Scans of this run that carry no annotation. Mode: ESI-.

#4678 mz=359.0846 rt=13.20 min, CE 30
| m/z | rel. int. |
|---|---|
| 94.979 | 7 |
| 208.976 | 14 |
| 210.955 | 7 |
| 226.987 | 100 |
| 227.986 | 9 |
| 238.987 | 2 |
| 244.999 | 5 |
| 251.025 | 9 |
| 269.035 | 88 |
| 269.065 | 2 |
| 270.035 | 10 |
| 323.206 | 8 |
| 331.268 | 3 |
| 341.219 | 6 |

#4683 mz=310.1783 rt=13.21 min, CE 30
| m/z | rel. int. |
|---|---|
| 74.023 | 36 |
| 96.959 | 53 |
| 171.101 | 18 |
| 174.107 | 4 |
| 179.019 | 6 |
| 183.011 | 14 |
| 184.018 | 5 |
| 216.009 | 7 |
| 249.223 | 7 |
| 291.196 | 7 |
| 293.215 | 4 |
| 310.178 | 100 |

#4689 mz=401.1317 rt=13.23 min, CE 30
| m/z | rel. int. |
|---|---|
| 238.987 | 2 |
| 251.024 | 9 |
| 269.035 | 100 |
| 270.035 | 10 |
| 287.046 | 5 |

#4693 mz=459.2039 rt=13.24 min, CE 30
| m/z | rel. int. |
|---|---|
| 54.005 | 7 |
| 61.987 | 76 |
| 62.896 | 8 |
| 116.927 | 39 |
| 120.011 | 56 |
| 152.995 | 100 |
| 153.997 | 12 |
| 163.111 | 12 |
| 283.171 | 22 |
| 295.171 | 16 |
| 394.240 | 12 |

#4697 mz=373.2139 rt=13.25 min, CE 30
| m/z | rel. int. |
|---|---|
| 56.978 | 36 |
| 88.038 | 72 |
| 94.979 | 50 |
| 97.925 | 44 |
| 138.911 | 50 |
| 154.176 | 51 |
| 169.121 | 53 |
| 226.899 | 44 |
| 296.897 | 46 |
| 343.047 | 100 |
| 358.071 | 86 |

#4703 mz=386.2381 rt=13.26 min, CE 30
| m/z | rel. int. |
|---|---|
| 79.956 | 1 |
| 89.023 | 1 |
| 106.979 | 1 |
| 115.919 | 1 |
| 192.867 | 1 |
| 220.014 | 1 |
| 386.238 | 100 |

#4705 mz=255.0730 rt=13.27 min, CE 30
| m/z | rel. int. |
|---|---|
| 59.012 | 78 |
| 85.037 | 63 |
| 103.021 | 70 |
| 109.989 | 59 |
| 119.048 | 90 |
| 141.113 | 73 |
| 142.036 | 63 |
| 181.071 | 100 |
| 244.121 | 72 |

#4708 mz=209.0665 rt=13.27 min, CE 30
| m/z | rel. int. |
|---|---|
| 66.033 | 8 |
| 66.894 | 8 |
| 76.968 | 22 |
| 89.023 | 12 |
| 94.979 | 21 |
| 99.924 | 10 |
| 124.039 | 22 |
| 141.018 | 9 |
| 163.061 | 12 |
| 181.071 | 19 |
| 191.056 | 18 |
| 209.066 | 100 |

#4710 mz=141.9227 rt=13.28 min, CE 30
| m/z | rel. int. |
|---|---|
| 99.924 | 100 |
| 100.925 | 7 |
| 109.933 | 12 |
| 141.923 | 12 |

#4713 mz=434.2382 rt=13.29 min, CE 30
| m/z | rel. int. |
|---|---|
| 61.987 | 1 |
| 78.958 | 5 |
| 79.956 | 5 |
| 103.039 | 1 |
| 106.980 | 1 |
| 124.006 | 6 |
| 147.944 | 1 |
| 152.995 | 33 |
| 153.998 | 1 |
| 263.785 | 1 |
| 347.381 | 1 |
| 354.420 | 1 |
| 395.244 | 1 |
| 434.238 | 100 |

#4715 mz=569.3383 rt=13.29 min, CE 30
| m/z | rel. int. |
|---|---|
| 78.957 | 4 |
| 152.995 | 18 |
| 224.069 | 5 |
| 242.080 | 2 |
| 281.249 | 4 |
| 282.253 | 5 |
| 283.265 | 76 |
| 284.269 | 31 |
| 391.235 | 100 |
| 392.238 | 14 |
| 409.241 | 1 |
| 505.322 | 1 |
| 508.342 | 5 |
| 509.345 | 4 |

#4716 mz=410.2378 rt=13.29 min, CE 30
| m/z | rel. int. |
|---|---|
| 61.987 | 2 |
| 78.957 | 2 |
| 79.956 | 3 |
| 106.980 | 1 |
| 124.006 | 2 |
| 152.995 | 7 |
| 211.977 | 1 |
| 303.737 | 1 |
| 330.127 | 1 |
| 391.234 | 7 |
| 392.239 | 4 |
| 410.238 | 100 |

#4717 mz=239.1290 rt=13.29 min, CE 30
| m/z | rel. int. |
|---|---|
| 84.931 | 2 |
| 101.059 | 4 |
| 116.927 | 10 |
| 139.897 | 2 |
| 141.923 | 4 |
| 142.923 | 4 |
| 154.063 | 7 |
| 167.143 | 9 |
| 189.135 | 2 |
| 194.905 | 11 |
| 195.139 | 100 |
| 196.142 | 3 |
| 223.028 | 33 |
| 239.129 | 3 |

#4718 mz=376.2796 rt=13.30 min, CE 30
| m/z | rel. int. |
|---|---|
| 58.335 | 69 |
| 59.324 | 86 |
| 76.112 | 92 |
| 78.360 | 84 |
| 88.472 | 87 |
| 92.672 | 91 |
| 94.979 | 89 |
| 121.041 | 88 |
| 171.564 | 100 |

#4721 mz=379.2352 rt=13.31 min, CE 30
| m/z | rel. int. |
|---|---|
| 275.151 | 22 |
| 276.153 | 3 |
| 333.230 | 100 |
| 334.231 | 14 |

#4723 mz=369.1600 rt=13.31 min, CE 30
| m/z | rel. int. |
|---|---|
| 70.922 | 18 |
| 90.976 | 23 |
| 108.987 | 19 |
| 125.162 | 23 |
| 177.091 | 34 |
| 179.107 | 23 |
| 209.067 | 30 |
| 323.153 | 100 |
| 356.044 | 24 |

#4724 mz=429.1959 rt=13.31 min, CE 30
| m/z | rel. int. |
|---|---|
| 74.023 | 4 |
| 99.924 | 3 |
| 100.932 | 4 |
| 115.919 | 100 |
| 116.920 | 4 |
| 116.927 | 5 |
| 132.922 | 1 |
| 172.954 | 7 |
| 255.235 | 2 |
| 269.035 | 1 |

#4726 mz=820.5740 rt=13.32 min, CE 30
| m/z | rel. int. |
|---|---|
| 152.995 | 3 |
| 168.042 | 8 |
| 171.102 | 4 |
| 255.234 | 60 |
| 256.237 | 13 |
| 271.228 | 7 |
| 277.218 | 5 |
| 278.221 | 4 |
| 281.250 | 24 |
| 295.228 | 19 |
| 296.232 | 16 |
| 297.244 | 100 |
| 298.248 | 9 |
| 480.310 | 5 |

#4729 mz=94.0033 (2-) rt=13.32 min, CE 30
| m/z | rel. int. |
|---|---|
| 50.002 | 5 |
| 54.612 | 5 |
| 59.074 | 5 |
| 65.013 | 100 |
| 65.997 | 33 |
| 66.008 | 8 |
| 66.033 | 12 |
| 67.028 | 13 |
| 68.013 | 59 |
| 68.016 | 8 |
| 71.332 | 6 |
| 76.969 | 71 |
| 94.003 | 100 |

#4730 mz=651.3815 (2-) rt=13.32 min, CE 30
| m/z | rel. int. |
|---|---|
| 100.039 | 100 |
| 101.023 | 91 |
| 119.034 | 65 |
| 152.995 | 74 |
| 241.013 | 17 |
| 255.234 | 56 |
| 259.025 | 30 |
| 355.043 | 17 |
| 373.056 | 74 |
| 409.237 | 16 |
| 924.656 | 44 |
| 967.681 | 16 |
| 1038.698 | 81 |
| 1039.684 | 39 |

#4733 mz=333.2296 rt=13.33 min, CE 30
| m/z | rel. int. |
|---|---|
| 154.946 | 5 |
| 175.115 | 1 |
| 275.151 | 100 |
| 276.153 | 9 |
| 333.230 | 100 |

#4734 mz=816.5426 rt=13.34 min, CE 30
| m/z | rel. int. |
|---|---|
| 78.957 | 2 |
| 152.995 | 1 |
| 168.042 | 5 |
| 224.069 | 3 |
| 255.234 | 47 |
| 256.237 | 3 |
| 279.234 | 2 |
| 281.249 | 1 |
| 293.213 | 100 |
| 294.217 | 7 |
| 303.233 | 1 |
| 307.229 | 8 |
| 462.298 | 1 |
| 480.311 | 4 |

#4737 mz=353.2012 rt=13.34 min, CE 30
| m/z | rel. int. |
|---|---|
| 92.670 | 2 |
| 92.676 | 2 |
| 96.959 | 9 |
| 353.201 | 100 |

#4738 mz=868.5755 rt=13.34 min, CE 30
| m/z | rel. int. |
|---|---|
| 61.987 | 63 |
| 99.007 | 27 |
| 167.107 | 21 |
| 168.042 | 30 |
| 255.233 | 100 |
| 281.249 | 76 |
| 297.245 | 11 |
| 303.234 | 35 |
| 319.230 | 31 |
| 327.233 | 37 |
| 345.246 | 39 |
| 552.420 | 20 |
| 794.541 | 46 |
| 824.550 | 34 |

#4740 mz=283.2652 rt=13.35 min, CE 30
| m/z | rel. int. |
|---|---|
| 88.994 | 1 |
| 97.881 | 1 |
| 150.987 | 2 |
| 283.265 | 100 |

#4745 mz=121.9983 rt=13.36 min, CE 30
| m/z | rel. int. |
|---|---|
| 61.987 | 9 |
| 65.997 | 39 |
| 66.033 | 4 |
| 67.028 | 2 |
| 94.028 | 100 |
| 94.979 | 10 |
| 95.012 | 30 |
| 104.008 | 2 |
| 121.999 | 22 |

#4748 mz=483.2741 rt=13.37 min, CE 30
| m/z | rel. int. |
|---|---|
| 61.987 | 19 |
| 64.067 | 2 |
| 78.917 | 3 |
| 78.958 | 14 |
| 80.915 | 23 |
| 152.995 | 21 |
| 255.206 | 4 |
| 255.234 | 100 |
| 256.237 | 9 |
| 307.069 | 2 |
| 395.256 | 3 |

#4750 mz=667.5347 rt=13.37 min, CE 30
| m/z | rel. int. |
|---|---|
| 152.994 | 2 |
| 255.233 | 100 |
| 256.237 | 10 |

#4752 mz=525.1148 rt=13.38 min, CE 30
| m/z | rel. int. |
|---|---|
| 61.987 | 100 |
| 78.957 | 7 |
| 152.995 | 35 |
| 153.998 | 3 |
| 154.999 | 2 |
| 347.012 | 46 |
| 348.013 | 6 |
| 392.239 | 3 |
| 393.236 | 2 |
| 437.268 | 2 |
| 461.099 | 15 |
| 462.100 | 1 |
| 464.316 | 3 |
| 466.329 | 3 |

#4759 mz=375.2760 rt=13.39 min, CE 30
| m/z | rel. int. |
|---|---|
| 56.055 | 35 |
| 62.071 | 32 |
| 65.904 | 40 |
| 80.089 | 36 |
| 96.007 | 100 |
| 152.924 | 39 |
| 237.944 | 44 |
| 301.868 | 48 |
| 325.078 | 47 |
| 331.181 | 44 |

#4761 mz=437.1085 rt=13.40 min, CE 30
| m/z | rel. int. |
|---|---|
| 61.987 | 5 |
| 78.957 | 14 |
| 103.038 | 2 |
| 140.011 | 12 |
| 152.995 | 13 |
| 196.038 | 25 |
| 239.238 | 8 |
| 240.243 | 2 |
| 269.035 | 100 |
| 269.057 | 3 |
| 270.036 | 12 |
| 287.045 | 7 |
| 391.288 | 6 |
| 401.130 | 2 |

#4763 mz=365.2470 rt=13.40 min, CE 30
| m/z | rel. int. |
|---|---|
| 61.228 | 77 |
| 68.286 | 81 |
| 72.157 | 80 |
| 80.389 | 94 |
| 103.646 | 88 |
| 242.947 | 94 |
| 278.537 | 100 |
| 355.611 | 87 |

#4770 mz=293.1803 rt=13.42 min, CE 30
| m/z | rel. int. |
|---|---|
| 96.959 | 18 |
| 221.155 | 2 |
| 236.105 | 2 |
| 293.180 | 100 |

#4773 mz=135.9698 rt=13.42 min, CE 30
| m/z | rel. int. |
|---|---|
| 80.963 | 11 |
| 92.024 | 14 |
| 93.033 | 18 |
| 99.924 | 21 |
| 109.003 | 26 |
| 135.970 | 100 |

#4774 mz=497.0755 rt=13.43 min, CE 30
| m/z | rel. int. |
|---|---|
| 67.991 | 5 |
| 69.930 | 5 |
| 78.957 | 25 |
| 94.979 | 10 |
| 152.995 | 100 |
| 153.999 | 7 |
| 216.270 | 6 |
| 232.845 | 8 |
| 255.232 | 13 |
| 274.882 | 7 |
| 299.260 | 7 |
| 461.100 | 86 |
| 462.102 | 8 |

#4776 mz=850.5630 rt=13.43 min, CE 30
| m/z | rel. int. |
|---|---|
| 59.012 | 3 |
| 78.957 | 4 |
| 168.042 | 12 |
| 224.069 | 9 |
| 229.196 | 8 |
| 255.233 | 100 |
| 256.237 | 5 |
| 279.234 | 7 |
| 283.244 | 35 |
| 303.234 | 10 |
| 325.185 | 6 |
| 327.234 | 54 |
| 328.238 | 5 |
| 480.311 | 9 |

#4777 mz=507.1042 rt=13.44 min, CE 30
| m/z | rel. int. |
|---|---|
| 78.957 | 4 |
| 224.069 | 7 |
| 242.081 | 1 |
| 279.234 | 6 |
| 281.249 | 54 |
| 282.253 | 17 |
| 283.266 | 6 |
| 329.002 | 10 |
| 347.012 | 8 |
| 443.090 | 3 |
| 461.046 | 2 |
| 461.099 | 100 |
| 462.101 | 19 |
| 479.112 | 4 |

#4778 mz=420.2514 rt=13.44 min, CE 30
| m/z | rel. int. |
|---|---|
| 74.023 | 1 |
| 80.964 | 2 |
| 374.246 | 100 |
| 375.249 | 11 |

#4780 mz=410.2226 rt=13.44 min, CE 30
| m/z | rel. int. |
|---|---|
| 61.987 | 7 |
| 78.917 | 2 |
| 78.958 | 17 |
| 127.050 | 8 |
| 145.060 | 9 |
| 152.995 | 100 |
| 153.998 | 4 |
| 171.005 | 4 |
| 255.982 | 2 |
| 325.184 | 3 |
| 347.306 | 3 |
| 374.247 | 4 |
| 391.236 | 43 |
| 392.237 | 22 |

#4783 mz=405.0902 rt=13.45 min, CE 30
| m/z | rel. int. |
|---|---|
| 61.987 | 3 |
| 74.023 | 7 |
| 94.979 | 9 |
| 226.987 | 100 |
| 227.987 | 10 |
| 244.998 | 9 |
| 269.035 | 93 |
| 270.036 | 18 |
| 271.032 | 24 |
| 272.034 | 20 |
| 273.031 | 10 |
| 323.206 | 9 |
| 331.269 | 10 |
| 359.086 | 7 |

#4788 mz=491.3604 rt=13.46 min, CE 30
| m/z | rel. int. |
|---|---|
| 51.980 | 2 |
| 74.023 | 4 |
| 89.023 | 4 |
| 116.927 | 39 |
| 119.049 | 3 |
| 127.136 | 2 |
| 163.039 | 4 |
| 180.066 | 100 |
| 181.070 | 6 |
| 256.315 | 3 |
| 348.817 | 3 |

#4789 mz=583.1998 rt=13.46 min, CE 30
| m/z | rel. int. |
|---|---|
| 78.957 | 72 |
| 115.919 | 83 |
| 116.927 | 57 |
| 152.995 | 84 |
| 172.954 | 34 |
| 179.892 | 43 |
| 180.900 | 33 |
| 196.894 | 80 |
| 235.918 | 38 |
| 236.926 | 100 |
| 241.012 | 31 |
| 403.262 | 43 |
| 475.157 | 39 |
| 492.160 | 28 |

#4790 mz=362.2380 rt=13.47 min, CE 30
| m/z | rel. int. |
|---|---|
| 74.023 | 2 |
| 79.956 | 1 |
| 106.979 | 1 |
| 124.006 | 1 |
| 362.238 | 100 |

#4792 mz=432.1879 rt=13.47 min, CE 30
| m/z | rel. int. |
|---|---|
| 102.931 | 4 |
| 115.919 | 100 |
| 116.920 | 75 |
| 117.917 | 97 |
| 118.925 | 8 |
| 174.954 | 4 |
| 177.903 | 6 |
| 178.911 | 9 |
| 227.048 | 10 |
| 355.169 | 18 |
| 356.173 | 4 |
| 385.179 | 12 |
| 386.185 | 4 |
| 432.191 | 12 |

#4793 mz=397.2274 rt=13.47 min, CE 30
| m/z | rel. int. |
|---|---|
| 74.023 | 1 |
| 96.959 | 8 |
| 397.227 | 100 |

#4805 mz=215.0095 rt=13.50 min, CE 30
| m/z | rel. int. |
|---|---|
| 59.012 | 2 |
| 215.010 | 100 |

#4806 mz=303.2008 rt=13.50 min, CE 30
| m/z | rel. int. |
|---|---|
| 59.012 | 1 |
| 79.956 | 87 |
| 80.963 | 4 |
| 303.201 | 100 |

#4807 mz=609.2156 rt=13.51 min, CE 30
| m/z | rel. int. |
|---|---|
| 78.958 | 59 |
| 115.919 | 46 |
| 116.927 | 52 |
| 122.984 | 28 |
| 150.979 | 30 |
| 152.995 | 100 |
| 171.005 | 38 |
| 172.954 | 42 |
| 179.891 | 54 |
| 180.900 | 33 |
| 196.894 | 78 |
| 235.918 | 36 |
| 236.926 | 96 |
| 501.175 | 35 |

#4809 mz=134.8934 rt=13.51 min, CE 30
| m/z | rel. int. |
|---|---|
| 92.024 | 1 |
| 99.924 | 1 |
| 134.894 | 100 |

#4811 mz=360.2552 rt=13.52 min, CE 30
| m/z | rel. int. |
|---|---|
| 72.044 | 6 |
| 74.023 | 100 |
| 75.026 | 1 |
| 360.256 | 9 |

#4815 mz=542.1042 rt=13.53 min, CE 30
| m/z | rel. int. |
|---|---|
| 61.987 | 100 |
| 78.917 | 1 |
| 224.069 | 5 |
| 225.073 | 3 |
| 242.079 | 1 |
| 255.233 | 29 |
| 255.259 | 1 |
| 256.237 | 40 |
| 256.263 | 1 |
| 257.240 | 7 |
| 274.883 | 1 |
| 276.879 | 5 |
| 390.968 | 1 |
| 481.312 | 7 |

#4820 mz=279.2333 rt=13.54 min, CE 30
| m/z | rel. int. |
|---|---|
| 59.012 | 1 |
| 121.028 | 1 |
| 122.031 | 1 |
| 163.026 | 1 |
| 214.768 | 1 |
| 232.924 | 7 |
| 264.978 | 1 |
| 279.234 | 100 |

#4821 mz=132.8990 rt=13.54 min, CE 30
| m/z | rel. int. |
|---|---|
| 71.012 | 1 |
| 90.008 | 2 |
| 97.930 | 2 |
| 99.924 | 1 |
| 107.035 | 2 |
| 115.003 | 2 |
| 115.919 | 45 |
| 116.920 | 4 |
| 116.927 | 1 |
| 132.899 | 100 |

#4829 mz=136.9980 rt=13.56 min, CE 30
| m/z | rel. int. |
|---|---|
| 65.997 | 15 |
| 93.033 | 90 |
| 99.924 | 30 |
| 109.003 | 100 |

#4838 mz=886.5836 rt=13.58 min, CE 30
| m/z | rel. int. |
|---|---|
| 78.957 | 10 |
| 112.984 | 8 |
| 152.995 | 9 |
| 168.042 | 10 |
| 193.123 | 13 |
| 209.118 | 8 |
| 241.012 | 9 |
| 279.234 | 8 |
| 283.265 | 100 |
| 303.234 | 12 |
| 317.213 | 12 |
| 335.223 | 21 |
| 485.284 | 100 |
| 508.342 | 10 |

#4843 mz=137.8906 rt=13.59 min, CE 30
| m/z | rel. int. |
|---|---|
| 65.997 | 7 |
| 93.033 | 28 |
| 93.044 | 6 |
| 94.028 | 6 |
| 99.924 | 12 |
| 109.003 | 45 |
| 110.006 | 2 |
| 110.023 | 2 |
| 123.032 | 2 |
| 137.891 | 100 |

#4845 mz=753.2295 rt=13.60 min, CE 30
| m/z | rel. int. |
|---|---|
| 78.957 | 50 |
| 152.995 | 19 |
| 179.891 | 11 |
| 241.848 | 11 |
| 255.233 | 11 |
| 269.249 | 20 |
| 285.126 | 19 |
| 303.234 | 16 |
| 369.057 | 100 |
| 370.058 | 14 |
| 432.021 | 11 |
| 651.288 | 37 |
| 705.204 | 20 |
| 753.229 | 58 |

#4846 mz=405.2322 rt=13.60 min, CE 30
| m/z | rel. int. |
|---|---|
| 61.987 | 6 |
| 94.979 | 37 |
| 174.842 | 7 |
| 202.019 | 8 |
| 226.986 | 91 |
| 237.064 | 8 |
| 253.021 | 8 |
| 269.035 | 100 |
| 270.036 | 45 |
| 271.032 | 68 |
| 272.033 | 80 |
| 273.032 | 45 |
| 323.205 | 32 |
| 331.268 | 61 |

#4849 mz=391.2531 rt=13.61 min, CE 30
| m/z | rel. int. |
|---|---|
| 52.024 | 16 |
| 72.018 | 20 |
| 94.979 | 22 |
| 135.938 | 19 |
| 255.235 | 100 |

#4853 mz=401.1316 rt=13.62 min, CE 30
| m/z | rel. int. |
|---|---|
| 238.987 | 2 |
| 251.024 | 9 |
| 269.035 | 100 |
| 270.035 | 10 |
| 287.045 | 5 |
| 313.025 | 1 |
| 383.122 | 1 |

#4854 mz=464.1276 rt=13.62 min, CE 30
| m/z | rel. int. |
|---|---|
| 61.987 | 100 |
| 78.958 | 2 |
| 140.011 | 3 |
| 196.038 | 4 |
| 224.069 | 1 |
| 403.263 | 1 |
| 419.051 | 2 |

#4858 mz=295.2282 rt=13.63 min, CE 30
| m/z | rel. int. |
|---|---|
| 52.897 | 5 |
| 59.012 | 28 |
| 61.051 | 5 |
| 277.218 | 7 |
| 295.229 | 100 |

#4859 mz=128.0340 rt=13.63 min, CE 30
| m/z | rel. int. |
|---|---|
| 82.028 | 2 |
| 84.044 | 1 |
| 85.028 | 3 |
| 101.023 | 1 |
| 128.034 | 100 |

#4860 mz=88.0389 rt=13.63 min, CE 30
| m/z | rel. int. |
|---|---|
| 59.012 | 4 |
| 71.012 | 2 |
| 88.039 | 100 |

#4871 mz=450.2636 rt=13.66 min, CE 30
| m/z | rel. int. |
|---|---|
| 61.987 | 4 |
| 78.957 | 1 |
| 140.010 | 2 |
| 152.994 | 1 |
| 196.037 | 5 |
| 214.048 | 2 |
| 253.218 | 100 |
| 254.221 | 9 |
| 269.035 | 32 |
| 270.035 | 31 |
| 271.032 | 96 |
| 272.033 | 36 |
| 273.031 | 5 |
| 289.042 | 1 |

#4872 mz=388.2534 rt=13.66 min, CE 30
| m/z | rel. int. |
|---|---|
| 79.956 | 1 |
| 140.904 | 1 |
| 165.040 | 1 |
| 167.018 | 1 |
| 313.297 | 1 |
| 388.254 | 100 |

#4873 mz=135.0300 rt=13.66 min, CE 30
| m/z | rel. int. |
|---|---|
| 90.008 | 4 |
| 92.024 | 37 |
| 99.924 | 10 |
| 135.030 | 100 |

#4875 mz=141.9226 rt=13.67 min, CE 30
| m/z | rel. int. |
|---|---|
| 99.924 | 100 |
| 100.924 | 7 |
| 109.933 | 13 |
| 110.933 | 1 |
| 141.923 | 12 |

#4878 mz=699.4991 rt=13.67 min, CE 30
| m/z | rel. int. |
|---|---|
| 78.958 | 30 |
| 96.968 | 6 |
| 152.995 | 63 |
| 255.234 | 6 |
| 279.233 | 38 |
| 280.237 | 6 |
| 281.249 | 15 |
| 282.252 | 2 |
| 283.265 | 100 |
| 283.298 | 2 |
| 284.269 | 12 |
| 388.970 | 6 |
| 419.257 | 5 |
| 437.271 | 4 |

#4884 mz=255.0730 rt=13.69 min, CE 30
| m/z | rel. int. |
|---|---|
| 119.049 | 78 |
| 143.125 | 47 |
| 153.018 | 57 |
| 181.071 | 100 |
| 182.927 | 47 |

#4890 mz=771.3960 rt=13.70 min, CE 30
| m/z | rel. int. |
|---|---|
| 78.957 | 26 |
| 109.065 | 100 |
| 145.050 | 68 |
| 152.995 | 50 |
| 153.055 | 64 |
| 171.066 | 29 |
| 196.895 | 28 |
| 241.012 | 90 |
| 279.234 | 18 |
| 283.266 | 39 |
| 315.050 | 16 |
| 599.321 | 18 |
| 753.387 | 17 |
| 771.396 | 38 |

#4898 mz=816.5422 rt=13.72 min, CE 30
| m/z | rel. int. |
|---|---|
| 78.957 | 2 |
| 152.995 | 1 |
| 168.042 | 5 |
| 224.069 | 3 |
| 255.233 | 45 |
| 256.237 | 3 |
| 279.234 | 2 |
| 281.249 | 1 |
| 293.213 | 100 |
| 294.216 | 7 |
| 307.229 | 8 |
| 480.311 | 4 |

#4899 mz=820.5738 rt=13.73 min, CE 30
| m/z | rel. int. |
|---|---|
| 152.995 | 3 |
| 168.042 | 6 |
| 224.069 | 5 |
| 255.233 | 57 |
| 256.237 | 10 |
| 269.249 | 3 |
| 271.229 | 7 |
| 281.249 | 24 |
| 282.253 | 3 |
| 295.228 | 13 |
| 296.232 | 10 |
| 297.244 | 100 |
| 298.248 | 8 |
| 480.312 | 4 |

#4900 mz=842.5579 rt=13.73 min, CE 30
| m/z | rel. int. |
|---|---|
| 115.039 | 8 |
| 152.995 | 10 |
| 168.042 | 12 |
| 224.069 | 7 |
| 255.233 | 51 |
| 279.234 | 30 |
| 281.250 | 70 |
| 293.213 | 100 |
| 294.216 | 8 |
| 295.229 | 15 |
| 301.219 | 10 |
| 307.229 | 9 |
| 319.229 | 35 |
| 480.310 | 9 |

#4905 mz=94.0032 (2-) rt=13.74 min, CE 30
| m/z | rel. int. |
|---|---|
| 50.002 | 7 |
| 55.044 | 5 |
| 61.743 | 5 |
| 65.013 | 100 |
| 65.997 | 35 |
| 66.016 | 6 |
| 66.033 | 25 |
| 67.028 | 12 |
| 68.013 | 38 |
| 70.039 | 5 |
| 76.969 | 53 |
| 79.956 | 12 |
| 94.003 | 89 |
| 123.417 | 6 |

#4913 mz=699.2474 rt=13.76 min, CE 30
| m/z | rel. int. |
|---|---|
| 78.957 | 73 |
| 115.919 | 32 |
| 116.927 | 58 |
| 152.995 | 83 |
| 179.891 | 48 |
| 180.899 | 59 |
| 196.894 | 80 |
| 224.950 | 23 |
| 236.926 | 35 |
| 279.234 | 29 |
| 283.265 | 100 |
| 324.943 | 34 |
| 503.189 | 64 |
| 520.191 | 50 |

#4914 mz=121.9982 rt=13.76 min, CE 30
| m/z | rel. int. |
|---|---|
| 60.930 | 2 |
| 60.950 | 3 |
| 65.997 | 45 |
| 66.033 | 5 |
| 67.028 | 4 |
| 70.056 | 2 |
| 94.028 | 100 |
| 94.979 | 6 |
| 95.012 | 39 |
| 121.999 | 31 |

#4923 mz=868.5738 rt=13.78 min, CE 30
| m/z | rel. int. |
|---|---|
| 61.987 | 36 |
| 78.957 | 25 |
| 115.038 | 21 |
| 152.995 | 23 |
| 167.107 | 25 |
| 168.042 | 23 |
| 255.233 | 100 |
| 281.250 | 100 |
| 297.244 | 21 |
| 301.218 | 28 |
| 303.234 | 40 |
| 319.229 | 45 |
| 327.233 | 28 |
| 345.243 | 54 |

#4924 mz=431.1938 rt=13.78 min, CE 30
| m/z | rel. int. |
|---|---|
| 93.000 | 22 |
| 115.919 | 4 |
| 141.953 | 2 |
| 164.071 | 3 |
| 176.895 | 5 |
| 177.903 | 28 |
| 178.911 | 25 |
| 194.905 | 11 |
| 337.218 | 100 |
| 338.222 | 16 |
| 370.216 | 42 |
| 371.221 | 3 |
| 413.183 | 9 |
| 431.194 | 85 |

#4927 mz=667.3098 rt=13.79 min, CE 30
| m/z | rel. int. |
|---|---|
| 78.957 | 8 |
| 115.038 | 2 |
| 152.995 | 71 |
| 241.012 | 46 |
| 283.265 | 90 |
| 283.298 | 2 |
| 284.267 | 8 |
| 315.049 | 40 |
| 419.257 | 15 |
| 437.272 | 2 |
| 599.223 | 2 |
| 599.322 | 100 |
| 599.424 | 2 |
| 600.327 | 15 |

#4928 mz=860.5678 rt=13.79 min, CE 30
| m/z | rel. int. |
|---|---|
| 78.957 | 8 |
| 155.107 | 18 |
| 168.042 | 19 |
| 171.102 | 15 |
| 193.123 | 10 |
| 209.118 | 16 |
| 224.069 | 8 |
| 283.266 | 100 |
| 284.268 | 8 |
| 291.197 | 64 |
| 309.208 | 61 |
| 327.234 | 21 |
| 490.332 | 12 |
| 508.342 | 8 |

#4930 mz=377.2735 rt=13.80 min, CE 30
| m/z | rel. int. |
|---|---|
| 54.161 | 87 |
| 55.547 | 78 |
| 60.417 | 79 |
| 91.226 | 87 |
| 105.819 | 88 |
| 133.298 | 100 |
| 211.614 | 93 |

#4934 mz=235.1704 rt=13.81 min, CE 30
| m/z | rel. int. |
|---|---|
| 217.160 | 1 |
| 222.039 | 1 |
| 235.170 | 100 |

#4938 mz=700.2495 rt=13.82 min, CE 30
| m/z | rel. int. |
|---|---|
| 78.958 | 45 |
| 116.927 | 11 |
| 152.995 | 74 |
| 179.891 | 7 |
| 180.900 | 11 |
| 196.894 | 14 |
| 279.234 | 33 |
| 280.237 | 7 |
| 281.250 | 17 |
| 283.265 | 100 |
| 284.269 | 23 |
| 503.189 | 9 |
| 504.191 | 8 |
| 520.187 | 7 |

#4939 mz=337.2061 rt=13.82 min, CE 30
| m/z | rel. int. |
|---|---|
| 96.959 | 7 |
| 337.206 | 100 |

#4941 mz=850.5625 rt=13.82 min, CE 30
| m/z | rel. int. |
|---|---|
| 59.012 | 4 |
| 78.957 | 4 |
| 168.042 | 13 |
| 224.069 | 9 |
| 229.196 | 9 |
| 255.233 | 100 |
| 256.237 | 6 |
| 279.234 | 8 |
| 283.243 | 40 |
| 284.247 | 4 |
| 303.234 | 12 |
| 327.234 | 57 |
| 328.237 | 5 |
| 480.311 | 9 |

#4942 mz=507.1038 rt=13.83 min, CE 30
| m/z | rel. int. |
|---|---|
| 96.958 | 1 |
| 103.038 | 3 |
| 281.249 | 4 |
| 282.253 | 2 |
| 283.265 | 3 |
| 329.002 | 10 |
| 347.012 | 8 |
| 443.089 | 3 |
| 449.065 | 2 |
| 461.099 | 100 |
| 462.100 | 18 |
| 479.110 | 5 |

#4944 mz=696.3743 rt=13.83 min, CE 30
| m/z | rel. int. |
|---|---|
| 78.957 | 54 |
| 96.968 | 8 |
| 115.038 | 13 |
| 152.995 | 100 |
| 153.055 | 8 |
| 255.233 | 7 |
| 277.218 | 13 |
| 279.234 | 48 |
| 280.237 | 12 |
| 281.249 | 18 |
| 283.265 | 76 |
| 284.269 | 7 |
| 419.259 | 19 |
| 437.269 | 30 |

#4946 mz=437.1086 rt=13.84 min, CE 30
| m/z | rel. int. |
|---|---|
| 61.987 | 3 |
| 78.958 | 22 |
| 103.039 | 1 |
| 140.010 | 2 |
| 152.995 | 100 |
| 171.005 | 2 |
| 196.037 | 6 |
| 239.239 | 1 |
| 255.232 | 7 |
| 269.034 | 13 |
| 283.265 | 2 |
| 373.125 | 1 |
| 384.654 | 1 |

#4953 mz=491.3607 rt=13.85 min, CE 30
| m/z | rel. int. |
|---|---|
| 60.039 | 28 |
| 80.963 | 53 |
| 89.023 | 35 |
| 196.038 | 100 |
| 241.105 | 26 |
| 295.266 | 38 |
| 331.269 | 49 |
| 399.920 | 29 |
| 433.264 | 58 |
| 445.355 | 44 |

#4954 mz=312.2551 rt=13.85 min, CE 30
| m/z | rel. int. |
|---|---|
| 74.023 | 100 |
| 91.020 | 4 |
| 134.046 | 6 |
| 268.265 | 6 |
| 312.255 | 27 |

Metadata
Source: Mus musculus
MS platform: Thermo Q Exactive Orbitrap
Study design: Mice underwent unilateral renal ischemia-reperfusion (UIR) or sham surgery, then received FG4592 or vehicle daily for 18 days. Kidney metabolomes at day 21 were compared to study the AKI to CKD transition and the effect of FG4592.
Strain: C57BL/6
Material: kidney
Treatment: sham surgery
Method: negative mode
Time: day 21 after surgery
Dataset: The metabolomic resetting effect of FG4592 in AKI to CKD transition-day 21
